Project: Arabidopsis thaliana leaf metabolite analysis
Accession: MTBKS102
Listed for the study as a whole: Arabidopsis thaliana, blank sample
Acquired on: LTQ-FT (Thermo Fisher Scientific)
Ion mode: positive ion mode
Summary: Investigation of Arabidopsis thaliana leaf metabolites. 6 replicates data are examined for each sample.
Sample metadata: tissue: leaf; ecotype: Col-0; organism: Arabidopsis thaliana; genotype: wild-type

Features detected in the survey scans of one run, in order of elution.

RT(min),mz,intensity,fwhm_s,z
38.46,378.039,1.8e4,15,-
38.51,1232.598,1.8e4,5,-
38.52,235.178,2.0e4,30,-
38.55,376.041,2.0e4,21,-
38.55,309.004,1.7e4,5,-
38.58,1125.630,1.4e4,46,-
38.60,271.188,1.8e4,12,-
38.68,609.264,1.1e4,10,-
38.71,540.947,2.8e4,17,-
38.72,1174.593,2.0e4,6,1
38.72,1101.644,8.8e3,8,-
38.74,810.386,8.7e3,14,-
38.75,249.206,1.7e4,9,-
38.80,236.184,3.7e4,14,-
38.81,810.889,9.2e3,8,-
38.84,271.188,1.8e4,13,-
38.84,1128.551,1.8e4,5,-
38.86,511.290,2.5e4,8,-
38.87,1188.577,1.4e4,9,-
38.90,1174.594,2.1e4,6,-
38.92,609.263,1.1e4,22,-
38.93,307.997,1.3e4,26,-
38.95,235.178,2.2e4,48,-
38.95,1101.645,9.0e3,8,-
38.98,376.041,1.8e4,10,-
38.99,1130.568,1.7e4,10,-
38.99,249.206,1.6e4,5,-
39.01,311.001,1.5e4,27,-
39.05,953.420,2.1e4,5,-
39.11,1174.561,2.0e4,17,-
39.13,607.264,1.7e4,11,-
39.13,309.004,1.4e4,15,-
39.19,367.248,3.1e4,6,-
39.21,1127.689,1.5e4,5,-
39.22,249.206,1.9e4,18,-
39.22,552.286,1.7e4,6,-
39.22,810.387,1.1e4,15,-
39.25,236.184,3.8e4,21,-
39.27,308.003,1.5e4,7,-
39.28,1120.728,1.9e4,4,-
39.30,1146.563,3.7e4,12,1
39.34,1174.594,3.3e4,15,1
39.42,1125.631,1.2e4,42,-
39.45,311.995,3.4e4,54,-
39.45,1174.558,1.8e4,10,-
39.45,609.264,1.1e4,8,-
39.46,236.184,3.6e4,8,-
39.52,810.388,8.6e3,6,2
39.54,811.919,2.2e4,6,-
39.55,311.001,1.3e4,11,-
39.55,309.004,1.1e4,8,-
39.58,1101.646,9.8e3,10,-
39.63,1161.581,2.4e4,12,-
39.64,1174.594,2.0e4,8,-
39.66,609.290,1.9e4,7,-
39.66,310.000,1.6e4,4,-
39.68,953.419,2.1e4,7,-
39.69,1146.563,2.0e4,14,-
39.69,311.998,6.7e3,12,-
39.74,540.612,3.7e4,15,-
39.75,378.039,1.7e4,5,-
39.75,311.001,1.5e4,8,-
39.78,377.041,2.4e4,18,-
39.80,249.206,1.2e4,16,-
39.84,235.183,3.5e4,4,-
39.86,1175.596,1.5e4,6,-
39.87,1216.569,2.7e4,8,-
39.89,447.186,3.2e4,6,-
39.89,309.004,1.7e4,30,-
39.90,946.413,3.7e4,4,-
39.90,951.368,3.6e4,4,-
39.90,967.333,3.6e4,5,-
39.90,1101.644,1.2e4,15,1
39.92,1043.011,3.3e4,6,-
39.92,335.061,3.2e4,5,-
39.92,1174.594,1.8e4,18,-
39.92,376.031,7.0e3,9,-
39.93,378.039,1.7e4,5,-
39.99,1120.730,1.6e4,25,-
40.01,376.041,2.2e4,31,-
40.02,609.263,8.9e3,11,-
40.02,309.993,7.4e3,6,-
40.04,236.184,3.6e4,10,-
40.04,271.188,1.9e4,24,-
40.07,1140.655,2.8e4,34,-
40.11,1202.590,2.2e4,8,-
40.13,379.038,2.3e4,35,-
40.14,235.184,1.1e4,9,-
40.18,311.995,3.5e4,64,-
40.18,310.001,1.9e4,7,-
40.19,609.293,1.4e4,12,-
40.24,1160.580,2.6e4,7,-
40.25,609.264,1.2e4,8,-
40.27,249.206,1.1e4,10,-
40.30,311.001,1.4e4,11,-
40.33,810.387,1.2e4,5,2
40.34,378.039,1.8e4,6,-
40.36,1202.589,1.6e4,5,-
40.36,1110.578,1.3e4,8,-
40.39,376.041,2.0e4,15,-
40.40,570.324,1.2e4,5,-
40.40,376.030,8.7e3,16,-
40.42,1109.663,1.1e4,5,-
40.42,307.996,7.2e3,6,-
40.49,810.388,1.3e4,8,-
40.49,249.206,1.2e4,7,-
40.51,1125.630,1.7e4,25,-
40.52,811.919,1.9e4,29,-
40.60,376.041,2.0e4,46,-
40.60,271.188,2.0e4,24,-
40.60,609.264,9.3e3,15,-
40.62,1120.727,1.1e4,12,-
40.62,376.031,1.1e4,6,-
40.65,611.288,1.6e4,10,-
40.65,378.028,6.8e3,5,-
40.69,1188.574,3.8e4,17,-
40.69,1160.579,2.0e4,10,-
40.75,236.184,3.6e4,15,-
40.77,1101.643,1.2e4,28,-
40.78,810.445,9.0e3,10,-
40.80,609.264,1.1e4,23,-
40.80,307.996,9.0e3,11,-
40.84,1189.577,2.7e4,8,-
40.87,953.435,1.7e4,9,-
40.87,376.031,9.7e3,15,-
40.89,1216.575,2.2e4,9,-
40.90,811.920,1.9e4,14,-
40.90,309.993,8.1e3,12,-
40.93,496.239,2.7e4,14,-
40.95,828.510,1.8e4,8,-
40.95,307.996,1.2e4,13,-
41.01,1120.728,1.1e4,5,-
41.01,1189.610,1.0e4,5,-
41.12,1217.605,2.3e4,5,-
41.13,249.206,1.3e4,18,-
41.15,376.032,8.2e3,5,-
41.16,810.388,8.4e3,24,-
41.18,1216.604,2.5e4,15,-
41.19,1125.773,7.2e3,10,-
41.22,307.996,7.2e3,6,-
41.25,311.997,6.1e3,4,-
41.30,609.264,9.1e3,15,-
41.31,1101.642,9.3e3,13,-
41.40,376.031,6.8e3,10,-
41.42,378.039,1.7e4,7,-
41.50,236.185,2.9e4,9,-
41.50,811.922,1.4e4,9,-
41.51,810.387,1.1e4,14,-
41.68,609.290,1.5e4,10,-
41.69,1101.646,8.6e3,8,-
41.71,311.995,3.4e4,113,-
41.71,607.265,1.6e4,3,-
41.77,1120.729,9.6e3,9,-
41.80,236.184,3.6e4,12,-
41.83,540.947,3.7e4,11,-
41.83,1125.629,1.3e4,40,-
41.85,249.206,1.2e4,9,-
42.00,953.438,1.5e4,10,-
42.06,376.041,2.0e4,38,-
42.09,379.038,1.6e4,18,-
42.12,1127.691,9.9e3,6,-
42.18,236.184,2.9e4,8,-
42.23,376.031,8.2e3,10,-
42.24,810.387,8.6e3,28,-
42.26,1101.643,1.1e4,16,-
42.29,540.612,3.7e4,57,3
42.32,611.287,1.0e4,7,-
42.36,236.184,3.7e4,16,-
42.36,311.001,1.9e4,36,-
42.44,609.264,9.8e3,44,-
42.45,1127.689,1.2e4,8,-
42.50,810.939,9.8e3,10,-
42.55,811.919,1.9e4,36,-
42.58,773.446,2.2e4,6,-
42.59,629.405,2.3e4,9,-
42.61,1101.642,1.1e4,16,-
42.65,1125.629,1.7e4,17,-
42.65,810.946,7.5e3,8,-
42.70,307.996,7.0e3,13,-
42.77,607.265,1.0e4,10,-
42.77,309.993,9.0e3,9,-
42.80,953.426,2.1e4,7,-
42.80,1101.644,1.1e4,5,-
42.83,236.185,9.8e3,12,-
42.85,1120.729,9.7e3,10,-
42.86,609.264,7.4e3,10,-
42.88,271.188,2.5e4,16,-
42.88,376.031,5.6e3,6,-
42.89,309.004,1.8e4,16,-
42.89,378.039,1.5e4,7,-
42.94,611.287,9.3e3,11,-
43.00,311.995,3.1e4,29,-
43.02,1104.706,8.5e3,15,-
43.03,307.996,6.2e3,7,-
43.08,861.497,1.5e4,15,-
43.09,856.542,2.0e4,13,-
43.09,1101.643,9.3e3,13,-
43.11,311.001,1.5e4,26,-
43.11,236.185,1.0e4,5,-
43.12,249.206,2.8e4,6,-
